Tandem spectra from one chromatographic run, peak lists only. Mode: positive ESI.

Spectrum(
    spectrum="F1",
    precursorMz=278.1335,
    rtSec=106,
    mzs=[100.112, 132.059, 142.019, 168.029, 169.028, 184.051, 186.050, 275.113, 276.116, 278.133],
    intensities=[74.1, 12.0, 8.5, 9.6, 11.1, 21.4, 11.1, 8.3, 65.8, 100.0]
)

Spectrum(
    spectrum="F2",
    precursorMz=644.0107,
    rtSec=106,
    mzs=[373.957, 469.045, 542.014, 582.007, 602.015, 640.947, 641.010, 641.507, 642.002, 644.013],
    intensities=[8.9, 10.0, 14.9, 10.0, 14.3, 11.4, 30.3, 12.3, 12.3, 100.0]
)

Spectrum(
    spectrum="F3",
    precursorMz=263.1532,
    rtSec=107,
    mzs=[144.046, 167.053, 209.067, 243.127, 261.131],
    intensities=[2.6, 2.8, 2.2, 2.6, 100.0]
)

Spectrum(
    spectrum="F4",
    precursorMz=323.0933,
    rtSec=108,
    mzs=[145.017, 163.028, 189.043, 207.054, 251.052, 251.079, 277.030, 277.095, 278.101, 323.098],
    intensities=[16.7, 15.2, 15.0, 23.5, 8.0, 11.2, 7.4, 100.0, 19.4, 17.8]
)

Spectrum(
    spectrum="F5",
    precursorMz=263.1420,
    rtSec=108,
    mzs=[176.995, 261.132],
    intensities=[2.2, 100.0]
)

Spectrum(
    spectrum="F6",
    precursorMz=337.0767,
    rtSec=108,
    mzs=[115.007, 116.070, 151.039, 159.028, 177.048, 193.087, 195.060, 220.101, 291.076, 335.112],
    intensities=[9.1, 6.8, 7.0, 14.6, 9.3, 6.6, 9.3, 6.2, 100.0, 6.4]
)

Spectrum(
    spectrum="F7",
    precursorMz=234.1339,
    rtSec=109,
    mzs=[103.039, 121.090, 133.077, 180.109, 184.971, 198.109, 207.051, 216.127, 217.129, 234.131],
    intensities=[16.9, 15.0, 13.8, 11.4, 11.7, 11.7, 14.1, 13.2, 13.5, 100.0]
)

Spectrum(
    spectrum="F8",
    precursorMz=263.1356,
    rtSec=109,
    mzs=[255.102, 261.131, 263.138],
    intensities=[2.0, 100.0, 44.4]
)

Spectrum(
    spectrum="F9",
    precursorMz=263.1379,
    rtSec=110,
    mzs=[261.132, 263.137],
    intensities=[100.0, 38.3]
)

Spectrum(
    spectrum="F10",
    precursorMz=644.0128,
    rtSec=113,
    mzs=[147.112, 247.141, 277.061, 330.009, 531.089, 602.023, 641.010, 641.263, 641.500, 644.005],
    intensities=[6.8, 7.1, 7.8, 7.3, 9.0, 28.8, 32.3, 7.3, 10.4, 100.0]
)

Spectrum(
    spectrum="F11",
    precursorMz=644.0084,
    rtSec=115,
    mzs=[141.021, 285.947, 539.921, 543.935, 553.068, 602.039, 605.056, 605.927, 640.999, 644.006],
    intensities=[6.0, 5.1, 5.0, 4.3, 4.3, 6.5, 4.5, 5.0, 30.3, 100.0]
)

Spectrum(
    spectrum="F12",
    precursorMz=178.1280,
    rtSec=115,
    mzs=[91.054, 97.993, 98.999, 111.986, 118.923, 119.048, 120.055, 124.993, 125.971, 162.035],
    intensities=[75.6, 26.7, 26.7, 32.5, 29.1, 100.0, 82.5, 38.4, 50.0, 41.9]
)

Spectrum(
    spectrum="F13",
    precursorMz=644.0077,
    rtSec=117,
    mzs=[189.080, 313.124, 338.008, 347.962, 450.369, 521.025, 579.953, 602.015, 641.005, 644.011],
    intensities=[7.7, 7.3, 6.2, 8.1, 7.9, 6.6, 5.9, 15.9, 38.1, 100.0]
)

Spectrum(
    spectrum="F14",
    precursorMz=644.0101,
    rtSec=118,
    mzs=[226.999, 421.988, 451.409, 516.109, 550.371, 582.017, 602.024, 603.020, 641.002, 644.003],
    intensities=[8.2, 9.8, 8.5, 8.5, 10.8, 11.3, 13.7, 8.8, 11.9, 100.0]
)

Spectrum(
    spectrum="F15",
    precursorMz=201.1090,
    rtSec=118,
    mzs=[86.094, 114.970, 117.932, 124.970, 128.949, 136.044, 159.969, 177.951, 178.004, 201.109],
    intensities=[8.1, 11.8, 9.8, 9.5, 13.6, 7.5, 11.6, 8.1, 9.0, 100.0]
)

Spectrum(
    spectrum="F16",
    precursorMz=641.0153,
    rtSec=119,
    mzs=[264.021, 268.935, 311.006, 313.107, 416.006, 442.208, 453.473, 477.997, 518.004, 602.020],
    intensities=[50.9, 50.9, 83.6, 60.0, 54.6, 63.6, 52.7, 100.0, 74.5, 100.0]
)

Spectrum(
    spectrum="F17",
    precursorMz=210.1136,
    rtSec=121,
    mzs=[96.046, 121.000, 128.039, 164.107, 165.057, 178.105, 188.117, 191.117, 194.082, 210.115],
    intensities=[10.3, 10.6, 6.5, 8.2, 6.5, 7.6, 10.6, 8.2, 9.1, 100.0]
)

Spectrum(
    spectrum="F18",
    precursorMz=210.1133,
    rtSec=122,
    mzs=[96.045, 124.008, 135.120, 149.107, 168.097, 186.918, 187.045, 191.046, 195.120, 210.116],
    intensities=[7.8, 6.1, 6.3, 6.8, 7.2, 6.1, 6.5, 5.7, 6.8, 100.0]
)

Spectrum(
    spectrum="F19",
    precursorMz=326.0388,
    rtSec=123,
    mzs=[232.030, 233.032, 260.028, 279.999, 280.971, 295.013, 308.036, 309.141, 324.135, 326.036],
    intensities=[16.1, 14.0, 15.2, 22.5, 10.1, 14.2, 18.7, 9.9, 9.7, 100.0]
)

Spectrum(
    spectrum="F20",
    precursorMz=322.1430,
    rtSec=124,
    mzs=[139.074, 172.048, 182.081, 217.025, 219.117, 233.160, 303.141, 316.870, 320.139, 320.207],
    intensities=[36.8, 36.8, 51.7, 40.2, 74.7, 37.9, 100.0, 36.8, 48.3, 59.8]
)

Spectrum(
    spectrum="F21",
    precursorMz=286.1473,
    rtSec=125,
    mzs=[174.121, 194.064, 197.049, 212.076, 228.059, 230.086, 240.137, 253.280, 264.044, 286.145],
    intensities=[14.8, 72.2, 21.3, 100.0, 11.7, 37.0, 10.8, 13.3, 11.1, 53.4]
)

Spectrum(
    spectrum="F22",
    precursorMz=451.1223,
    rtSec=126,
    mzs=[162.944, 226.953, 293.145, 331.118, 331.170, 353.183, 405.260, 435.195, 449.275, 451.123],
    intensities=[9.1, 5.9, 7.2, 5.5, 14.1, 7.4, 5.9, 14.0, 5.7, 100.0]
)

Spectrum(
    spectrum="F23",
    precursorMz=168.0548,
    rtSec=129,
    mzs=[84.960, 100.028, 123.094, 126.043, 139.085, 146.037, 147.035, 148.060, 162.009, 168.055],
    intensities=[7.3, 1.7, 2.4, 10.8, 2.8, 2.6, 1.7, 2.3, 2.1, 100.0]
)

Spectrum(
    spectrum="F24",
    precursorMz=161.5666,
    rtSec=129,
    mzs=[100.989, 104.036, 115.046, 126.043, 128.041, 135.053, 139.052, 145.017, 147.049, 148.057],
    intensities=[14.0, 7.4, 6.8, 49.7, 6.6, 13.5, 100.0, 21.2, 13.3, 61.0]
)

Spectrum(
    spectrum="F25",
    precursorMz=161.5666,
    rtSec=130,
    mzs=[100.992, 113.038, 117.038, 120.983, 126.044, 135.052, 137.018, 139.051, 145.015, 148.056],
    intensities=[24.9, 20.8, 20.4, 8.6, 69.9, 11.5, 15.4, 100.0, 23.3, 31.5]
)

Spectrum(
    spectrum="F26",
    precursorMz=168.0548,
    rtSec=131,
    mzs=[84.960, 126.042, 130.045, 133.030, 139.052, 146.043, 148.057, 155.046, 163.030, 168.055],
    intensities=[2.1, 5.4, 1.9, 2.1, 13.7, 1.8, 10.0, 2.0, 1.8, 100.0]
)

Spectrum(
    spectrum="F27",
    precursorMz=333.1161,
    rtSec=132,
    mzs=[86.096, 163.088, 189.042, 221.067, 233.069, 251.086, 275.110, 276.113, 331.225, 333.115],
    intensities=[0.9, 0.8, 1.6, 1.0, 1.0, 1.5, 7.3, 1.7, 1.5, 100.0]
)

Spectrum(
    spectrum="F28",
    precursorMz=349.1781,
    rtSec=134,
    mzs=[124.076, 166.123, 189.102, 236.945, 276.122, 329.009, 331.158, 346.242, 347.132, 347.166],
    intensities=[40.3, 41.7, 37.5, 37.5, 58.3, 45.8, 41.7, 37.5, 70.8, 100.0]
)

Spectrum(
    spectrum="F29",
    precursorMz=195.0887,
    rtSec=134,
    mzs=[89.062, 110.072, 113.943, 135.044, 138.065, 144.981, 153.948, 168.979, 189.973, 195.088],
    intensities=[2.4, 1.9, 1.6, 4.2, 8.6, 1.9, 1.3, 1.3, 3.1, 100.0]
)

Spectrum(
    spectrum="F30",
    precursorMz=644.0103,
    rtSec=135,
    mzs=[227.001, 249.148, 388.456, 401.159, 455.985, 577.489, 602.020, 640.972, 641.013, 644.005],
    intensities=[8.8, 13.0, 12.1, 9.4, 8.8, 9.1, 22.6, 18.7, 29.5, 100.0]
)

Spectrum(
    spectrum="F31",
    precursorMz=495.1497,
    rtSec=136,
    mzs=[195.068, 235.112, 241.025, 277.162, 283.110, 375.202, 396.760, 405.121, 417.200, 495.150],
    intensities=[6.5, 5.7, 6.1, 8.6, 5.7, 6.6, 6.5, 5.9, 6.5, 100.0]
)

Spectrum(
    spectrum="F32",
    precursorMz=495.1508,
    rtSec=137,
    mzs=[95.087, 189.061, 301.095, 368.054, 375.199, 376.213, 475.221, 492.213, 493.250, 495.150],
    intensities=[4.6, 4.0, 4.0, 3.8, 19.7, 8.3, 4.1, 4.0, 4.0, 100.0]
)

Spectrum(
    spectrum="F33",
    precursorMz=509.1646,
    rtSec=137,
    mzs=[210.095, 257.116, 267.075, 283.051, 304.143, 367.300, 389.173, 429.159, 492.147, 509.164],
    intensities=[3.4, 3.3, 3.9, 3.8, 3.3, 4.1, 3.3, 4.2, 5.2, 100.0]
)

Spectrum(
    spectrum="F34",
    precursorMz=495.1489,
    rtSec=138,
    mzs=[223.063, 358.011, 375.199, 408.772, 429.176, 438.150, 459.123, 475.179, 493.168, 495.149],
    intensities=[3.1, 3.2, 7.1, 3.1, 3.6, 3.6, 3.7, 3.2, 3.7, 100.0]
)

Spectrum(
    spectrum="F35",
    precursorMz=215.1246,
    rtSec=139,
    mzs=[107.086, 120.067, 135.008, 137.049, 146.087, 169.084, 171.106, 173.070, 198.116, 215.126],
    intensities=[5.3, 5.9, 6.2, 10.4, 15.1, 10.4, 8.3, 9.5, 6.8, 100.0]
)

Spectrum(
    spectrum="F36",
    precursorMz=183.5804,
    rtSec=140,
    mzs=[113.039, 117.040, 125.036, 126.043, 139.052, 148.056, 159.964, 161.065, 163.029, 181.037],
    intensities=[4.0, 6.9, 3.9, 23.4, 31.5, 10.3, 5.2, 100.0, 16.6, 11.0]
)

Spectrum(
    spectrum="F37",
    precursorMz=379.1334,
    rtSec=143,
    mzs=[145.018, 251.080, 277.098, 319.136, 320.142, 377.142, 379.134],
    intensities=[2.2, 4.8, 2.8, 14.1, 3.4, 100.0, 43.8]
)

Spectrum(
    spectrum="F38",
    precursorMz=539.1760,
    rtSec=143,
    mzs=[221.091, 239.147, 265.030, 278.089, 391.114, 419.232, 438.238, 449.167, 531.598, 539.175],
    intensities=[4.9, 6.3, 6.0, 5.5, 5.2, 20.0, 5.9, 5.1, 5.7, 100.0]
)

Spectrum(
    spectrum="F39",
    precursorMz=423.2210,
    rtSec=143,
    mzs=[242.103, 255.047, 268.182, 269.126, 345.218, 358.199, 421.159, 421.204, 421.233, 423.222],
    intensities=[5.5, 5.6, 6.0, 5.2, 5.2, 6.0, 10.4, 8.8, 10.1, 100.0]
)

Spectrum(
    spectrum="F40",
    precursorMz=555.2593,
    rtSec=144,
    mzs=[201.166, 241.107, 251.126, 393.212, 410.085, 435.216, 480.082, 553.188, 553.256, 555.262],
    intensities=[4.7, 4.7, 4.7, 10.4, 5.0, 5.0, 4.8, 100.0, 7.0, 58.5]
)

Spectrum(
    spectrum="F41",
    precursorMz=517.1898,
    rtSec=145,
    mzs=[200.880, 227.122, 395.154, 420.270, 437.238, 438.242, 439.234, 483.268, 501.207, 515.107],
    intensities=[5.6, 6.8, 5.1, 5.4, 100.0, 26.7, 8.6, 5.2, 5.1, 5.9]
)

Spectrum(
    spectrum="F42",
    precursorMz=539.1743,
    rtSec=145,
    mzs=[229.102, 239.094, 251.944, 287.150, 419.223, 420.241, 437.220, 438.242, 537.157, 539.174],
    intensities=[2.4, 2.5, 2.7, 3.2, 5.0, 2.2, 2.7, 2.2, 2.3, 100.0]
)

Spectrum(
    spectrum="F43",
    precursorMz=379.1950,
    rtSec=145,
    mzs=[145.008, 180.978, 190.030, 234.770, 319.137, 347.164, 363.185, 377.141, 377.210, 379.194],
    intensities=[4.3, 5.2, 4.1, 4.4, 9.5, 10.1, 6.0, 21.9, 5.2, 100.0]
)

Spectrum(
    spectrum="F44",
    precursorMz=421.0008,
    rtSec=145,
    mzs=[135.083, 185.104, 192.066, 218.981, 221.020, 238.986, 240.980, 271.090, 419.006, 421.001],
    intensities=[9.6, 6.3, 8.8, 7.0, 13.3, 15.1, 6.3, 6.3, 48.8, 100.0]
)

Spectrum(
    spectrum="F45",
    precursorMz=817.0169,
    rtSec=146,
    mzs=[221.020, 238.982, 417.003, 418.492, 419.006, 420.010, 421.001, 422.005, 423.003, 616.005],
    intensities=[7.5, 6.5, 6.6, 6.7, 100.0, 19.1, 91.7, 19.2, 28.9, 6.6]
)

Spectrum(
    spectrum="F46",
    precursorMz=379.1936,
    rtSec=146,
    mzs=[180.977, 184.133, 198.095, 211.004, 269.166, 290.033, 355.077, 377.208, 377.243, 379.194],
    intensities=[4.0, 3.7, 4.0, 5.5, 5.4, 3.7, 4.7, 7.2, 7.4, 100.0]
)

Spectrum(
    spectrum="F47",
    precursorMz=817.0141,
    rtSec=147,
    mzs=[197.763, 221.018, 337.203, 417.003, 419.004, 420.009, 420.999, 422.009, 422.995, 659.839],
    intensities=[5.6, 8.4, 5.4, 12.9, 100.0, 15.3, 85.8, 7.8, 15.5, 7.4]
)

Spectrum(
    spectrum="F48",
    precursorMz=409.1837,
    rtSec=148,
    mzs=[156.011, 184.020, 189.050, 207.051, 305.153, 305.335, 363.172, 389.159, 407.190, 409.185],
    intensities=[1.6, 1.0, 1.3, 1.3, 1.7, 1.1, 1.6, 1.0, 26.2, 100.0]
)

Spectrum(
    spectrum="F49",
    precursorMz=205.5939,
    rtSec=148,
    mzs=[139.052, 145.016, 148.057, 161.064, 163.027, 181.038, 183.078, 184.081, 187.030, 189.043],
    intensities=[21.7, 14.5, 8.6, 97.5, 32.1, 12.6, 100.0, 10.7, 7.8, 27.5]
)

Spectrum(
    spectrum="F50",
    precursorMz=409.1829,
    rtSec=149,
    mzs=[349.184, 407.132, 407.188, 409.183],
    intensities=[9.3, 2.1, 88.4, 100.0]
)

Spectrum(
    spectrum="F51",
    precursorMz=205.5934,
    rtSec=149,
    mzs=[89.061, 126.044, 139.052, 145.017, 148.059, 161.065, 163.028, 181.038, 183.078, 189.043],
    intensities=[4.7, 13.8, 37.3, 19.7, 8.1, 58.9, 31.8, 8.7, 100.0, 18.9]
)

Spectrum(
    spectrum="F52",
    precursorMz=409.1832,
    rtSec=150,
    mzs=[349.184, 407.189, 409.188],
    intensities=[10.0, 100.0, 12.6]
)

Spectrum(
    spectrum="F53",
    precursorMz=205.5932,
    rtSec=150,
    mzs=[126.042, 139.051, 145.016, 148.057, 152.057, 161.066, 163.030, 181.041, 183.078, 189.041],
    intensities=[7.0, 20.5, 15.0, 6.8, 6.3, 100.0, 16.5, 5.1, 78.5, 12.7]
)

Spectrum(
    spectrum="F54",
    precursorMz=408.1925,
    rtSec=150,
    mzs=[349.185, 350.187, 408.192],
    intensities=[48.7, 7.1, 100.0]
)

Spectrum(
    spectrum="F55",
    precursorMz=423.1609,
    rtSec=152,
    mzs=[305.156, 363.163, 364.159, 421.168, 423.160],
    intensities=[3.9, 18.8, 3.9, 100.0, 49.1]
)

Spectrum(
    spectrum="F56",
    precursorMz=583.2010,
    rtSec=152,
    mzs=[156.017, 239.085, 299.085, 307.103, 313.158, 382.696, 385.187, 463.253, 581.352, 583.199],
    intensities=[6.0, 6.8, 5.3, 6.1, 6.3, 8.1, 6.1, 27.7, 5.5, 100.0]
)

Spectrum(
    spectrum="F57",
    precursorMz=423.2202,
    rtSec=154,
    mzs=[221.122, 228.012, 275.085, 291.119, 296.153, 363.164, 403.114, 421.171, 421.243, 423.220],
    intensities=[2.2, 2.3, 2.6, 2.2, 2.2, 5.5, 2.2, 41.8, 4.8, 100.0]
)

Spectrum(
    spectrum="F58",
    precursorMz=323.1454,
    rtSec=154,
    mzs=[114.054, 124.076, 154.087, 178.032, 204.040, 224.039, 229.096, 267.077, 306.145, 323.143],
    intensities=[11.3, 100.0, 9.0, 31.0, 8.7, 11.9, 6.9, 25.8, 10.2, 80.0]
)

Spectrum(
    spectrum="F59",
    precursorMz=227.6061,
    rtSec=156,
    mzs=[139.051, 145.018, 148.059, 161.065, 163.028, 181.038, 183.079, 189.044, 205.091, 207.055],
    intensities=[17.5, 34.3, 10.9, 56.1, 24.9, 10.7, 44.5, 34.2, 100.0, 53.3]
)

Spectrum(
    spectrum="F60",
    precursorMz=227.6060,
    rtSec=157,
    mzs=[126.045, 139.050, 145.017, 161.065, 163.028, 181.035, 183.079, 189.042, 205.091, 207.054],
    intensities=[8.1, 16.5, 19.4, 41.4, 16.8, 7.9, 60.4, 17.4, 100.0, 32.8]
)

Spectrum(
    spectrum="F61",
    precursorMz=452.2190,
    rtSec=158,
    mzs=[393.210, 394.214, 452.219],
    intensities=[64.0, 9.0, 100.0]
)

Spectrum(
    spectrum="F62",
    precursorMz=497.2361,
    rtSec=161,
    mzs=[182.080, 201.105, 227.107, 321.024, 368.257, 451.228, 494.172, 495.236, 495.283, 497.237],
    intensities=[0.9, 0.8, 1.1, 0.8, 0.8, 0.8, 1.3, 15.0, 1.5, 100.0]
)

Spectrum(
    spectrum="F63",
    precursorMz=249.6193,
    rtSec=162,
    mzs=[139.051, 145.017, 161.066, 163.029, 183.079, 189.042, 205.091, 207.055, 227.106, 233.070],
    intensities=[11.7, 21.7, 39.2, 26.3, 34.0, 27.0, 45.1, 41.8, 100.0, 44.3]
)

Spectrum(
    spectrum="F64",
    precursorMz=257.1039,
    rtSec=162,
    mzs=[138.033, 147.038, 160.046, 179.000, 182.060, 204.071, 205.015, 235.092, 240.196, 257.103],
    intensities=[21.4, 36.8, 21.4, 23.3, 25.6, 22.4, 20.5, 14.8, 12.0, 100.0]
)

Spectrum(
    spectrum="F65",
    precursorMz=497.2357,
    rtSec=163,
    mzs=[437.235, 438.241, 495.241, 497.238],
    intensities=[12.4, 2.4, 100.0, 29.8]
)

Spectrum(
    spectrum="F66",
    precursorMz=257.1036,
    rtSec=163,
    mzs=[147.041, 152.061, 160.045, 161.066, 181.063, 183.080, 204.074, 205.093, 227.102, 257.104],
    intensities=[23.1, 22.6, 31.1, 40.7, 29.2, 50.9, 32.5, 48.6, 28.3, 100.0]
)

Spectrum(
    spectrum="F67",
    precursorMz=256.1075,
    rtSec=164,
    mzs=[161.066, 168.057, 174.070, 183.081, 196.087, 205.089, 227.107, 233.072, 251.078, 256.107],
    intensities=[20.2, 22.2, 8.5, 13.9, 9.9, 12.5, 15.1, 9.3, 10.7, 100.0]
)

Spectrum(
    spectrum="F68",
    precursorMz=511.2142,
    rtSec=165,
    mzs=[393.212, 451.215, 452.220, 509.221, 511.218],
    intensities=[3.0, 19.7, 3.7, 100.0, 40.9]
)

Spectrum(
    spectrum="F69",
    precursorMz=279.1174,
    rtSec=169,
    mzs=[89.060, 138.032, 147.039, 160.045, 179.003, 183.081, 204.070, 205.015, 257.102, 279.116],
    intensities=[16.4, 19.8, 45.3, 27.0, 14.8, 18.2, 23.2, 14.6, 21.2, 100.0]
)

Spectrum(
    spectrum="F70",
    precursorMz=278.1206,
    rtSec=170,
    mzs=[146.041, 159.048, 174.072, 182.063, 183.076, 203.071, 204.091, 207.056, 227.104, 278.117],
    intensities=[12.6, 15.5, 23.1, 8.8, 9.3, 11.7, 8.1, 15.8, 15.3, 100.0]
)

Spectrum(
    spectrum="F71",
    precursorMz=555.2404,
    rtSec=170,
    mzs=[207.056, 229.103, 277.098, 437.243, 438.242, 495.242, 497.238, 553.246, 553.324, 555.239],
    intensities=[3.4, 2.2, 3.6, 2.2, 2.4, 12.1, 2.3, 60.2, 2.9, 100.0]
)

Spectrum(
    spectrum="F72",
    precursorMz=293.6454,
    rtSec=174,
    mzs=[145.017, 163.028, 189.043, 196.086, 207.054, 233.071, 249.121, 251.081, 271.134, 277.096],
    intensities=[22.0, 33.2, 37.4, 25.3, 37.4, 45.2, 38.1, 42.9, 100.0, 49.7]
)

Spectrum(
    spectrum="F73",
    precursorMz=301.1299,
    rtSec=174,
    mzs=[138.034, 146.043, 159.050, 159.119, 160.047, 168.056, 203.142, 204.072, 249.043, 301.130],
    intensities=[28.9, 29.4, 29.2, 39.1, 50.3, 43.7, 46.7, 54.8, 42.6, 100.0]
)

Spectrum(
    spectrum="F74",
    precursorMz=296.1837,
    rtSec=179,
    mzs=[80.054, 89.060, 90.063, 102.068, 124.083, 133.087, 134.088, 155.099, 177.111, 243.159],
    intensities=[21.4, 85.0, 7.4, 16.4, 12.3, 100.0, 12.1, 19.5, 25.3, 6.5]
)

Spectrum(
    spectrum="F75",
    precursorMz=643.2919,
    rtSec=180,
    mzs=[275.111, 347.120, 397.114, 515.659, 563.045, 583.293, 584.300, 641.003, 641.298, 643.294],
    intensities=[4.5, 4.3, 4.8, 4.2, 4.9, 12.9, 4.1, 8.9, 61.7, 100.0]
)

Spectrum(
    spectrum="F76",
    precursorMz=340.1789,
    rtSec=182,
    mzs=[89.061, 90.064, 133.087, 177.114, 188.102, 329.694, 337.671, 338.170, 338.677, 340.179],
    intensities=[1.5, 0.6, 0.9, 0.6, 0.7, 0.6, 1.9, 4.3, 1.1, 100.0]
)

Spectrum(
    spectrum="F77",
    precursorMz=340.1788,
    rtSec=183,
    mzs=[89.060, 111.041, 133.085, 166.089, 177.110, 268.096, 337.672, 338.173, 338.671, 340.179],
    intensities=[1.7, 0.6, 1.0, 1.1, 0.7, 0.7, 0.8, 4.1, 1.7, 100.0]
)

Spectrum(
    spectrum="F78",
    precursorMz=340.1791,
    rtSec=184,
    mzs=[89.061, 122.065, 124.083, 133.087, 165.033, 177.116, 266.104, 337.674, 338.168, 340.178],
    intensities=[1.9, 1.1, 1.2, 1.5, 1.1, 1.1, 1.4, 2.9, 2.6, 100.0]
)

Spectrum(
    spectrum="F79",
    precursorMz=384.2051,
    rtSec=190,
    mzs=[89.059, 133.085, 144.077, 166.090, 177.112, 188.103, 373.716, 381.696, 382.200, 384.205],
    intensities=[4.8, 4.1, 3.7, 4.0, 2.1, 3.7, 2.7, 3.1, 2.0, 100.0]
)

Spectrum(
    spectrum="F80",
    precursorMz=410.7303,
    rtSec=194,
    mzs=[80.056, 89.060, 103.039, 133.088, 146.044, 177.113, 188.106, 189.043, 195.094, 210.116],
    intensities=[19.9, 100.0, 71.4, 77.3, 24.8, 38.2, 41.6, 24.5, 48.4, 32.3]
)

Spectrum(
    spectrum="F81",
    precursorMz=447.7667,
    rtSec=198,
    mzs=[89.059, 133.086, 144.078, 166.090, 177.113, 188.103, 210.116, 232.129, 439.254, 439.756],
    intensities=[100.0, 84.4, 28.8, 34.3, 29.6, 53.8, 25.5, 30.0, 76.5, 40.6]
)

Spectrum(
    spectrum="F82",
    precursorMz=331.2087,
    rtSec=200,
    mzs=[80.056, 140.073, 143.122, 156.075, 212.998, 238.760, 295.177, 329.152, 329.194, 331.209],
    intensities=[1.4, 1.4, 1.6, 1.5, 1.5, 2.1, 1.5, 1.6, 14.6, 100.0]
)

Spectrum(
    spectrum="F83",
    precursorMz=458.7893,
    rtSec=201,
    mzs=[89.060, 133.085, 144.077, 166.090, 177.112, 188.106, 199.126, 210.118, 221.138, 243.156],
    intensities=[94.8, 100.0, 33.6, 37.1, 64.1, 21.2, 23.8, 21.9, 31.7, 19.3]
)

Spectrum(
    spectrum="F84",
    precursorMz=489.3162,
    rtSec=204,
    mzs=[89.060, 133.086, 166.091, 177.111, 188.103, 210.117, 232.134, 254.142, 483.281, 487.261],
    intensities=[78.3, 100.0, 34.3, 43.7, 52.1, 40.4, 32.1, 35.4, 63.0, 45.5]
)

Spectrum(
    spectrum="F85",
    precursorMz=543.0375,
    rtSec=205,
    mzs=[266.011, 268.010, 276.006, 293.988, 295.986, 311.997, 355.971, 356.976, 357.969, 543.036],
    intensities=[26.1, 14.5, 9.4, 32.9, 15.3, 21.1, 100.0, 21.1, 45.1, 28.9]
)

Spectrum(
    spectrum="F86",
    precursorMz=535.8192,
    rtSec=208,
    mzs=[89.059, 133.085, 177.113, 210.117, 232.132, 276.160, 524.828, 527.307, 527.809, 535.812],
    intensities=[72.5, 79.1, 39.5, 37.1, 28.7, 29.0, 28.1, 100.0, 54.3, 66.7]
)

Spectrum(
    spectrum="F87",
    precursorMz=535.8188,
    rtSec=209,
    mzs=[89.059, 133.087, 177.111, 188.102, 221.140, 232.128, 276.156, 527.308, 527.811, 535.815],
    intensities=[68.5, 100.0, 50.3, 22.5, 24.9, 17.8, 17.2, 45.9, 24.5, 47.9]
)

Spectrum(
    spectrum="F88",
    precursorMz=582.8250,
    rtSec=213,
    mzs=[89.060, 133.085, 144.078, 177.112, 571.332, 571.837, 579.845, 580.347, 580.855, 582.825],
    intensities=[25.4, 17.6, 8.6, 13.5, 18.2, 13.9, 29.4, 16.7, 9.2, 100.0]
)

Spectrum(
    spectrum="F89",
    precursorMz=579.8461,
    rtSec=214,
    mzs=[87.045, 89.060, 102.068, 133.086, 177.113, 221.141, 232.130, 571.334, 571.838, 579.846],
    intensities=[21.8, 81.7, 18.8, 100.0, 54.6, 24.3, 19.2, 50.2, 18.6, 56.4]
)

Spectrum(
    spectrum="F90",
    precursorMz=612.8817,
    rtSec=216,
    mzs=[89.060, 133.085, 177.113, 188.104, 210.116, 221.139, 232.132, 265.165, 611.327, 612.882],
    intensities=[71.0, 100.0, 57.3, 17.9, 15.0, 20.8, 12.4, 14.6, 18.9, 14.0]
)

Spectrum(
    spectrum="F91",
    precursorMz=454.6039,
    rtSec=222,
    mzs=[89.059, 102.069, 124.082, 133.087, 146.094, 155.101, 166.092, 177.113, 199.126, 221.139],
    intensities=[88.8, 27.8, 35.3, 85.9, 20.4, 29.9, 20.3, 100.0, 23.0, 21.0]
)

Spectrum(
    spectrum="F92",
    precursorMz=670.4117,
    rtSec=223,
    mzs=[87.043, 89.060, 131.070, 133.085, 177.113, 199.124, 221.140, 265.168, 667.387, 667.904],
    intensities=[15.6, 79.6, 11.7, 100.0, 86.0, 17.3, 24.9, 23.3, 11.8, 12.2]
)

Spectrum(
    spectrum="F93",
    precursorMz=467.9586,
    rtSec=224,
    mzs=[80.054, 89.059, 133.086, 144.077, 155.100, 166.090, 177.112, 188.106, 215.128, 221.139],
    intensities=[42.9, 100.0, 99.7, 23.4, 36.4, 25.4, 66.6, 34.1, 25.4, 30.0]
)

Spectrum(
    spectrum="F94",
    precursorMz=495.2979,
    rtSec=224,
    mzs=[89.059, 133.086, 177.111, 210.117, 396.327, 397.329, 414.337, 415.340, 416.345, 495.296],
    intensities=[10.4, 12.6, 9.0, 6.1, 59.7, 15.5, 100.0, 29.2, 6.5, 25.5]
)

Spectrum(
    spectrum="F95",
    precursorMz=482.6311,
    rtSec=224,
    mzs=[80.054, 89.059, 102.068, 124.081, 133.087, 166.091, 177.112, 188.103, 199.127, 221.138],
    intensities=[16.2, 100.0, 16.2, 21.1, 82.1, 32.3, 57.6, 15.6, 15.8, 23.1]
)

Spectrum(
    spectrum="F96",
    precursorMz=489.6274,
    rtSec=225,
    mzs=[89.059, 133.086, 144.078, 166.091, 177.115, 188.105, 210.118, 221.138, 396.326, 414.337],
    intensities=[100.0, 78.0, 36.7, 25.8, 65.1, 23.6, 20.7, 17.5, 29.4, 35.8]
)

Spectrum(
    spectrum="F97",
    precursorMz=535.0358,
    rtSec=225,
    mzs=[183.954, 188.074, 260.980, 293.959, 301.982, 302.989, 303.992, 348.976, 349.980, 535.035],
    intensities=[11.5, 29.2, 8.0, 8.2, 11.3, 55.9, 17.0, 28.1, 8.5, 100.0]
)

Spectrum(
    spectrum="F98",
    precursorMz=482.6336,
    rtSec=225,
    mzs=[89.060, 124.082, 133.085, 144.075, 146.094, 166.092, 177.111, 188.102, 221.139, 232.129],
    intensities=[73.0, 23.3, 100.0, 16.2, 32.1, 21.7, 61.1, 19.3, 27.6, 19.3]
)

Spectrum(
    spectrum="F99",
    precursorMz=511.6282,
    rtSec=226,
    mzs=[89.059, 133.086, 144.079, 166.089, 175.086, 177.113, 188.105, 210.118, 215.129, 232.128],
    intensities=[100.0, 83.7, 42.7, 38.1, 29.3, 50.5, 41.2, 62.7, 83.4, 52.9]
)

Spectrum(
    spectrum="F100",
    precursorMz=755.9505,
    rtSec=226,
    mzs=[89.059, 133.086, 177.112, 210.114, 295.680, 747.423, 747.930, 753.479, 753.984, 755.960],
    intensities=[25.5, 35.4, 16.5, 10.9, 10.0, 9.7, 10.3, 31.9, 32.8, 100.0]
)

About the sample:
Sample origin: Homo sapiens
Acquired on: maXis impact HD
Sample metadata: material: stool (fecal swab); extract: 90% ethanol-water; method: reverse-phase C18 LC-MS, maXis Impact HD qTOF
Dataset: American Gut Phase 1 - Metabolomics
Repository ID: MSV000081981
